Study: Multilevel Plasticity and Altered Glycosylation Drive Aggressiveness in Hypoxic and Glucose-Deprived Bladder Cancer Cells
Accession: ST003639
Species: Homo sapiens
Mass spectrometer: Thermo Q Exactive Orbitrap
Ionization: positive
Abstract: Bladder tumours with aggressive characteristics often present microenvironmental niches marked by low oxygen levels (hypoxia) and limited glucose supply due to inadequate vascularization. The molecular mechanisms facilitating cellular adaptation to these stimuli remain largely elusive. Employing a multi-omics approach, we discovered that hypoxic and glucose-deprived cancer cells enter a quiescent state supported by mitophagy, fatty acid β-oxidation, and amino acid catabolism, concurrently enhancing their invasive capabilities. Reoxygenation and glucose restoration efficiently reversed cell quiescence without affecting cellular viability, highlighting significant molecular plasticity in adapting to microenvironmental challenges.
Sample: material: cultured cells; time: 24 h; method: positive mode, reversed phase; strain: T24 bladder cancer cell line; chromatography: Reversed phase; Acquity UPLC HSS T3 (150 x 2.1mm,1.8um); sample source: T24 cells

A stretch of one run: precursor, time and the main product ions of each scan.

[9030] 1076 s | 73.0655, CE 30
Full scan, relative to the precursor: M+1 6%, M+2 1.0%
{51.475, 2}; {52.504, 2}; {53.003, 5}; {55.019, 3}; {55.055, 26}; {59.522, 3}; {67.342, 3}; {67.495, 2}; {71.030, 4}; {73.066, 100}

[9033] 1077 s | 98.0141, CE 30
{56.943, 4}; {56.966, 9}; {65.993, 3}; {71.941, 6}; {72.938, 23}; {74.998, 11}; {78.000, 25}; {86.007, 4}; {87.005, 100}; {96.010, 4}

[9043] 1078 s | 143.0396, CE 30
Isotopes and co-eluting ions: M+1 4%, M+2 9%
{56.943, 3}; {60.987, 41}; {72.938, 4}; {78.998, 17}; {84.960, 55}; {97.008, 7}; {102.014, 39}; {120.024, 100}

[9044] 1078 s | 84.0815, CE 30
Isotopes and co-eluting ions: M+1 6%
{55.055, 11}; {56.966, 55}; {71.953, 100}; {72.029, 84}; {84.082, 9}

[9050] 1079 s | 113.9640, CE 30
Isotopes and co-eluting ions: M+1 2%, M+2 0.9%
{69.071, 3}; {72.938, 100}; {79.055, 4}; {90.948, 4}; {113.964, 5}

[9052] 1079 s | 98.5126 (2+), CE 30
{72.938, 19}; {74.998, 10}; {78.000, 22}; {79.055, 10}; {81.071, 32}; {86.506, 10}; {87.005, 85}; {112.967, 12}; {113.964, 100}; {131.975, 22}

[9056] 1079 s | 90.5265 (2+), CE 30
{56.966, 100}; {58.505, 14}; {67.511, 18}; {70.013, 4}; {72.081, 4}; {72.938, 15}; {73.049, 5}; {76.516, 6}; {79.019, 11}; {88.024, 4}

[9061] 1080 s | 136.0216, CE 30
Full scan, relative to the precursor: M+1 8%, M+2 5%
{109.011, 2}; {136.022, 100}

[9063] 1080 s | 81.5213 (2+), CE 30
{53.039, 9}; {56.966, 74}; {60.959, 9}; {63.007, 20}; {65.994, 70}; {67.510, 7}; {71.030, 43}; {79.055, 100}; {113.833, 5}; {150.874, 5}
